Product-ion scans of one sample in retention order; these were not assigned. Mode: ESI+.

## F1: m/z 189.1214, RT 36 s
132.099  999 / 86.095  728 / 143.115  597 / 189.122  381 / 120.079  84 / 171.108  70 / 86.056  64 / 84.077  54 / 166.084  46 / 120.898  43 / 144.121  40

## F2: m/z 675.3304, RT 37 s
675.330  999 / 241.127  133 / 227.105  68 / 258.151  57 / 269.122  46 / 447.744  41 / 115.084  39 / 215.135  38 / 252.096  37 / 500.278  37 / 371.241  36 / 418.254  36 / 243.137  34 / 447.193  32

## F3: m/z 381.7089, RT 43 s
136.074  999 / 181.096  258 / 129.100  248 / 215.137  215 / 91.052  146 / 147.040  130 / 119.047  124 / 84.042  123 / 84.079  104 / 368.193  78 / 343.238  76 / 381.711  74 / 239.148  73 / 137.076  70

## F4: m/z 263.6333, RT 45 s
227.112  999 / 110.070  877 / 84.043  667 / 86.094  385 / 157.132  208 / 141.061  189 / 169.058  186 / 111.075  179 / 199.112  177 / 228.111  146 / 98.062  139 / 209.095  131 / 251.147  112 / 102.055  108

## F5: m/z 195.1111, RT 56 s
195.110  999 / 98.057  142 / 154.071  49 / 86.092  48 / 193.098  42 / 107.049  33 / 103.053  28 / 172.066  28 / 134.941  21 / 137.104  21 / 170.057  21 / 97.992  18 / 169.097  18 / 99.059  16

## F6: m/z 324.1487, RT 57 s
324.144  999 / 130.063  481 / 210.085  293 / 195.088  292 / 167.091  179 / 272.134  171 / 159.090  140 / 110.069  131 / 170.058  125 / 122.068  103 / 229.152  96 / 183.145  85 / 86.094  76 / 292.163  73

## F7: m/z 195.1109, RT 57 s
195.111  999 / 172.065  218 / 98.057  135 / 107.041  120 / 86.094  101 / 143.034  92 / 163.064  83 / 151.069  70 / 94.071  67 / 156.077  67 / 120.073  64 / 130.088  61 / 159.061  52

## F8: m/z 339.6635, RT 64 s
120.078  999 / 177.101  577 / 86.059  243 / 171.109  158 / 238.119  157 / 121.083  138 / 178.103  137 / 143.077  102 / 175.115  101 / 205.097  71 / 141.064  52 / 86.094  47 / 171.075  47 / 115.088  46

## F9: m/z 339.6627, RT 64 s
120.079  999 / 177.100  537 / 86.060  243 / 238.120  209 / 175.116  139 / 143.080  129 / 178.104  87 / 116.067  71 / 159.074  70 / 144.082  63 / 205.096  58 / 84.043  52 / 187.072  50 / 112.087  49

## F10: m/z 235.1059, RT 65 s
120.078  999 / 235.103  662 / 207.109  515 / 162.086  113 / 189.104  96 / 129.093  76 / 91.053  70 / 87.053  68 / 160.072  64 / 226.987  64 / 224.027  57 / 105.063  55 / 116.039  55 / 211.138  55

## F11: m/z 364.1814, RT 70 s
247.112  999 / 120.078  941 / 217.133  658 / 249.159  554 / 214.129  535 / 156.094  432 / 136.072  419 / 112.088  400 / 346.182  284 / 284.161  251 / 127.084  219 / 86.058  206 / 196.005  206 / 215.124  206

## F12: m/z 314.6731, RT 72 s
143.116  999 / 230.122  663 / 86.097  431 / 171.111  396 / 215.132  362 / 158.086  280 / 102.052  198 / 127.086  198 / 285.114  194 / 234.137  190 / 159.075  185 / 130.102  172 / 175.117  168 / 155.082  151

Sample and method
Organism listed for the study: Homo sapiens
MS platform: maXis
Study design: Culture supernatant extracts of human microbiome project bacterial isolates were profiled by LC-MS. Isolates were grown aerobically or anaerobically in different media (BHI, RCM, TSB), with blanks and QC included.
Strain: Clostridium aldenense WAL-18727
Material: culture supernatant
Medium: brain heart infusion broth
Extract: SPE, 100% methanol elution
Method: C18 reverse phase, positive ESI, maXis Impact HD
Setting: anaerobic
Project: HMP cultures full set
